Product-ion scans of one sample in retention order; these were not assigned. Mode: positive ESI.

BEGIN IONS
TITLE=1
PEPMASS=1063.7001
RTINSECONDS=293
581.3124 3
580.3165 10
580.2651 3
562.2947 2
560.3358 6
559.3560 14
558.3461 50
543.3500 3
542.3307 6
541.3405 24
541.2089 3
540.3337 72
525.3391 4
524.3236 8
523.3281 28
522.3237 100
522.1874 6
507.3136 3
506.3196 14
505.3134 29
505.2017 2
504.3133 82
504.2542 15
504.1845 5
379.2997 2
END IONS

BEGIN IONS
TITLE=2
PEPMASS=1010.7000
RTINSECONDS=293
580.3265 3
559.3534 2
558.3475 4
542.3457 2
541.3431 5
540.3330 14
524.3226 6
523.3233 18
523.2725 4
522.3243 58
506.3149 11
505.3182 38
504.3136 100
502.3016 2
380.3065 2
379.2930 9
END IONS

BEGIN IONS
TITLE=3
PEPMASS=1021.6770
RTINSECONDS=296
558.3417 2
541.3389 2
540.3344 8
524.3240 5
523.3230 15
522.3238 45
506.3105 9
505.3156 30
504.3134 100
465.3419 3
379.2978 9
END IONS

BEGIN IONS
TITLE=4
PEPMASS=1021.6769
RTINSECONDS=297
596.2766 3
581.3255 4
581.2826 3
580.3269 6
580.2675 3
575.3693 3
563.3162 3
562.2873 4
558.3443 7
542.3528 3
541.3437 7
540.3275 25
526.2913 3
525.3390 2
524.3199 5
523.3254 19
522.3220 64
520.3238 3
507.3120 4
506.3186 10
505.3097 34
504.3122 100
504.1714 4
502.3044 4
465.3513 5
380.3089 3
379.2999 10
201.1677 3
END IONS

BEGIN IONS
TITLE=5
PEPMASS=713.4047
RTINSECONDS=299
697.4230 16
680.4246 10
679.4283 35
522.3265 11
520.2925 13
516.3162 10
506.3127 16
505.3181 36
504.3127 100
503.3157 8
502.2924 18
410.2350 9
379.3004 22
369.2699 18
367.2456 12
351.2958 9
309.2196 12
253.1948 14
250.1129 9
241.1919 11
222.0828 9
199.1540 8
176.1293 38
158.1140 9
156.0652 42
129.0764 9
128.0714 50
126.0276 10
END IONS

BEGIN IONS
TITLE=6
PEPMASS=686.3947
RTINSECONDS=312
522.3217 12
506.3182 12
505.3195 43
504.3110 100
502.3007 16
473.3441 7
472.3394 6
397.3226 8
396.3069 6
396.2102 6
380.3067 10
379.2945 39
377.2755 5
271.2065 7
269.1861 9
255.2057 7
253.1923 10
250.1137 12
250.0880 9
241.1938 6
227.1805 13
225.1624 8
213.1669 5
201.1626 6
184.0744 5
159.1186 13
145.1008 12
126.0235 11
END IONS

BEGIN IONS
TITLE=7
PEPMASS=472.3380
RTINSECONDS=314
472.3379 100
470.3189 11
469.2961 1
457.2826 2
456.3119 1
438.2217 1
425.2719 1
398.3320 1
361.2853 1
351.2460 1
269.1181 1
253.1426 1
239.1220 1
213.1668 1
199.1475 1
193.2069 1
187.1580 2
185.0995 1
181.0909 1
179.1377 1
178.0707 1
173.1433 1
171.1241 1
165.1267 1
157.0991 2
143.1353 1
117.0686 1
114.0713 1
END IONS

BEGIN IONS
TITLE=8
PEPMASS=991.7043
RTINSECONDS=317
524.3373 7
522.3210 4
508.3324 11
507.3313 34
506.3283 100
505.3130 4
504.3110 10
415.3401 4
414.3353 11
397.3271 5
396.3258 15
381.3140 3
379.2995 3
END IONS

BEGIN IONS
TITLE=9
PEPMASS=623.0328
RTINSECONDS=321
623.0317 100
559.0230 4
558.0187 36
541.0084 11
540.0058 95
478.9883 6
477.9890 43
475.9929 23
457.9832 7
455.9878 19
415.9708 16
413.9760 14
393.9698 20
391.9716 4
373.9676 4
353.9591 5
351.9621 8
331.9524 12
329.9579 4
291.9387 5
290.9266 4
289.9405 5
287.9467 5
274.9338 4
269.9363 4
END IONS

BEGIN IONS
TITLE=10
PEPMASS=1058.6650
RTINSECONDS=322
525.3418 3
524.3442 9
508.3314 10
507.3306 32
506.3279 100
504.3174 4
381.3127 2
END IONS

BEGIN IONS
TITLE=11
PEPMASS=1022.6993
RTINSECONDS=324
586.3286 3
564.3401 5
564.2991 4
562.3148 4
546.3236 4
540.3347 3
529.3176 3
528.2975 10
524.3219 8
523.3365 4
522.3238 14
520.2953 3
509.3295 2
508.3195 10
507.3313 36
506.3285 100
506.2345 7
505.3169 10
504.3115 23
446.3284 3
428.3065 4
396.2120 4
381.3164 4
379.2976 4
330.1634 3
250.1012 3
201.1670 4
135.1180 3
END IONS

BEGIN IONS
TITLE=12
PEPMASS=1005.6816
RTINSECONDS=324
586.3181 3
580.3102 3
528.3165 3
525.3514 2
524.3458 6
523.3169 2
522.3165 6
508.3329 10
507.3312 34
506.3274 100
505.3188 4
504.3205 16
429.3249 2
428.3190 4
381.3108 4
381.2960 4
258.1102 3
203.1717 2
201.1623 3
END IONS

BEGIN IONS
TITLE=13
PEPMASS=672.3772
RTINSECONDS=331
506.3165 7
505.3150 34
504.3139 100
504.2044 6
380.3072 9
379.2984 44
367.2516 6
281.2177 5
271.2120 5
269.1862 7
267.2101 6
255.2112 7
253.1956 16
251.1770 5
250.1086 17
241.1934 14
228.1789 6
227.1771 14
213.1611 8
201.1648 6
199.1462 7
184.0775 5
171.1165 7
159.1177 13
147.1200 5
145.1020 17
131.0849 5
126.0226 16
END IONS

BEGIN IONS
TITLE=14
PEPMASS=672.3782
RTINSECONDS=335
506.3208 10
505.3141 31
504.3137 100
380.3002 13
379.2974 40
361.2887 4
351.3019 3
281.2271 5
271.2055 4
269.1882 5
255.2083 8
254.1968 4
253.1926 13
251.1775 3
250.1093 16
241.1904 8
227.1788 10
222.0737 3
215.1797 3
213.1639 11
201.1652 5
199.1496 5
173.1303 3
171.1152 5
159.1173 11
146.1084 3
145.1028 18
126.0229 15
END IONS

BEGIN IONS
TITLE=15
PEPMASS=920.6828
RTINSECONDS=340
505.3169 6
504.3198 9
503.3298 24
503.2362 4
501.3200 4
500.3577 4
499.3760 20
498.3812 47
463.3403 4
447.3262 5
446.3342 29
445.3276 100
445.2289 5
443.3150 6
439.2640 4
438.3596 7
429.3093 5
428.3244 32
427.3185 98
427.2293 4
403.3177 6
387.2904 18
386.3127 10
385.3076 28
369.2819 13
368.2953 6
367.2971 27
253.1986 4
END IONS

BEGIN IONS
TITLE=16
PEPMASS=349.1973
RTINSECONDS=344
349.1949 100
347.2195 10
347.1932 10
333.2220 7
331.2190 35
288.2225 10
279.2226 8
261.2255 7
255.2082 9
254.2064 8
254.1794 8
249.1432 9
225.1506 9
215.1019 7
197.1382 7
176.1025 8
175.0656 8
161.1346 9
159.1163 25
159.0975 11
157.0961 8
147.1212 9
147.0751 10
145.1076 8
123.0796 8
109.0989 11
105.0694 8
95.0904 8
END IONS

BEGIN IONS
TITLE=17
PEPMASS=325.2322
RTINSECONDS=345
323.2145 13
323.1823 6
294.2798 27
277.1797 10
251.0436 12
239.1791 6
233.0351 14
231.1673 9
223.1373 9
217.1268 7
215.0316 13
203.1764 9
197.1319 8
187.1238 7
175.1148 12
173.1357 7
165.0928 25
161.1284 6
161.0959 6
159.1232 7
157.1013 6
153.0756 11
147.1182 19
139.1099 6
137.0613 100
123.0810 8
121.1044 14
105.0739 6
END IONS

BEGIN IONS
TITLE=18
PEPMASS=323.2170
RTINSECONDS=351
323.2188 100
294.2771 28
275.2006 12
262.2575 6
247.2128 7
244.1756 7
229.1919 7
211.1507 7
209.1132 20
201.1294 8
195.0992 15
189.1227 6
181.0905 7
175.1116 6
161.0623 8
159.1191 9
155.1298 6
149.1353 8
149.0992 8
147.0903 9
143.0834 7
131.0898 12
119.0759 9
113.0948 9
109.1038 22
108.0101 6
107.0521 6
105.0707 7
END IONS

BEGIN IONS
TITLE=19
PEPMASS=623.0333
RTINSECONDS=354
623.0317 91
559.0212 5
558.0114 37
541.0108 15
540.0049 100
478.9920 6
477.9896 43
475.9939 23
457.9780 7
455.9875 24
433.9863 4
415.9731 13
413.9809 15
393.9674 21
373.9683 5
351.9576 11
333.9513 6
331.9548 14
329.9532 6
323.2146 6
311.9471 6
290.9305 6
289.9397 9
287.9469 5
269.9406 5
248.9777 5
165.0929 4
125.9952 7
END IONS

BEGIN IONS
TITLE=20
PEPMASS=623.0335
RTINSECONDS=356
623.0304 100
559.0225 5
558.0196 30
541.0125 19
540.0055 98
478.9907 5
477.9867 32
476.9991 4
475.9936 24
457.9801 7
455.9841 20
415.9718 14
414.9671 4
413.9770 17
395.9696 4
393.9726 24
391.9732 4
373.9646 4
354.9304 4
351.9615 10
349.9648 5
333.9500 7
331.9548 11
329.9609 5
309.9535 4
291.9387 6
289.9441 9
269.9381 6
END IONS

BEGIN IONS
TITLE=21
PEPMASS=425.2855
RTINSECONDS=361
425.2852 100
423.2801 3
423.2294 10
393.2206 3
389.2282 6
387.2170 6
384.2399 5
347.2310 3
343.1617 3
253.0555 3
247.1613 3
232.1294 3
230.0797 4
225.1462 3
199.1464 3
198.9709 4
187.0817 3
184.0710 4
183.0673 3
166.0949 3
149.0552 3
147.1110 4
147.0831 3
145.0997 4
123.1189 3
115.0417 3
99.0465 6
95.0754 3
END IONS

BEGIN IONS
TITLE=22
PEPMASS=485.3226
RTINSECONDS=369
485.3228 100
483.3662 2
483.2939 2
482.3712 3
465.3878 2
464.4140 2
464.3752 1
447.2563 2
410.2955 1
304.1871 1
279.2117 1
265.1782 1
265.1617 1
191.1052 1
189.1642 1
186.0729 1
184.0712 20
175.1155 1
174.0937 1
166.0654 1
157.1059 1
145.1040 1
125.0031 9
122.0681 1
121.1031 1
105.1123 2
104.1095 11
104.0926 1
END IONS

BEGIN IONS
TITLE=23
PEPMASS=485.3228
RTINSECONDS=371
485.3240 100
483.3003 7
483.2269 5
482.2617 5
467.1285 4
453.2393 3
452.3165 2
432.3862 3
426.3105 3
397.3032 2
357.2495 3
325.2234 3
322.2982 2
232.1353 4
227.1247 3
217.0353 3
203.1335 3
199.1532 4
187.1321 3
185.0761 6
184.0734 28
179.1435 3
161.1413 6
159.1043 4
157.1031 2
135.1191 3
125.0043 4
104.1098 18
END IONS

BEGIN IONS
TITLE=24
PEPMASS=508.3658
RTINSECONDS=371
505.2843 4
383.3329 4
373.2393 4
257.2289 4
241.1957 5
225.1482 4
222.0791 5
217.1550 5
216.1817 4
215.0522 5
209.1206 5
201.1560 4
199.1486 4
191.1484 4
185.1088 5
185.0663 5
184.0732 100
179.1459 4
177.1277 4
175.1525 4
163.1483 5
161.1311 5
148.1197 4
135.1162 8
134.1046 4
126.0255 5
125.0030 17
104.1086 36
END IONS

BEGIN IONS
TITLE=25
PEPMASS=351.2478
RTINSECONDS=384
351.2518 100
349.2359 16
349.1725 16
322.3400 6
318.2063 7
290.2292 8
260.1640 6
254.1741 7
251.1493 11
243.1421 5
237.1517 18
223.1279 12
222.1559 7
210.1040 6
208.1317 12
203.1334 12
184.0749 11
175.1154 6
171.1086 7
169.1061 5
165.1645 6
161.1419 9
159.0743 6
150.1169 8
147.0393 6
142.1297 6
133.0971 10
109.1046 6
END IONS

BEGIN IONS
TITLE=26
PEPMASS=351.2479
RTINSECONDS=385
351.2488 100
349.3349 4
349.2213 13
322.3336 3
293.1718 3
279.1997 3
276.1441 3
264.2767 4
251.1643 12
251.1363 5
247.2319 4
237.1467 11
237.1214 4
233.1639 3
231.0037 4
223.1306 20
205.1862 3
193.0947 4
193.0609 3
192.0915 3
190.1313 6
187.1540 4
184.0745 8
173.0935 3
171.1107 3
168.1212 3
131.0838 10
121.0685 3
END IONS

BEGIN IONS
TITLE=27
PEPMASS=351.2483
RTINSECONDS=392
351.2457 49
349.2269 100
349.1423 5
312.0511 4
300.1978 5
290.1220 4
264.2433 4
243.2036 4
235.2074 4
233.0788 4
223.1165 6
213.1251 4
209.1166 4
207.0961 4
203.1412 5
201.1637 5
201.1236 6
184.0728 7
175.1490 5
170.1063 4
151.1064 4
147.1223 5
145.1021 5
135.0852 7
121.1024 4
113.0436 6
109.0986 4
108.0871 4
END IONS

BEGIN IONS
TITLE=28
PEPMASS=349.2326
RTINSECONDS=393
349.2354 100
347.2194 20
329.2012 4
319.1614 5
318.1673 4
291.1886 5
290.2270 4
277.2225 6
273.1707 5
217.1828 4
207.1019 4
200.1111 5
199.1468 7
195.1031 7
190.1250 5
184.0771 6
175.0995 4
171.1221 7
159.1162 8
147.1146 5
141.0710 5
136.1272 7
133.1028 7
95.0859 5
END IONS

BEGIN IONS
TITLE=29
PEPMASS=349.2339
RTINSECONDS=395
349.2325 100
347.2154 15
301.1785 5
279.1848 4
263.1735 5
262.1794 4
245.0733 5
209.1144 7
197.0858 4
195.0993 9
192.1383 5
191.1402 6
188.1174 7
184.0695 6
179.1427 5
176.1191 5
170.1012 5
149.1302 8
147.1109 5
145.1034 6
135.1187 7
111.1208 6
109.1028 13
107.0505 8
105.0712 7
97.1071 5
END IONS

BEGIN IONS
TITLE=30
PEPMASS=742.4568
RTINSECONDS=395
506.3111 8
505.3144 42
504.3104 100
394.2026 4
380.3038 10
379.2957 32
379.1996 4
351.2960 5
351.2487 4
338.2395 4
337.2323 6
281.2216 3
269.1912 7
255.2088 7
253.1954 12
250.1109 8
241.1908 10
227.1794 5
213.1677 4
203.1282 5
199.1445 4
187.1514 4
171.1078 3
159.1169 5
146.1025 3
145.1041 10
126.0214 11
125.0966 5
END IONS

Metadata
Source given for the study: animalia
MS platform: maXis
Preparation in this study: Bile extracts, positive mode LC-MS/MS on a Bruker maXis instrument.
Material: bile
Method: positive mode LC-MS/MS, maXis
Dataset: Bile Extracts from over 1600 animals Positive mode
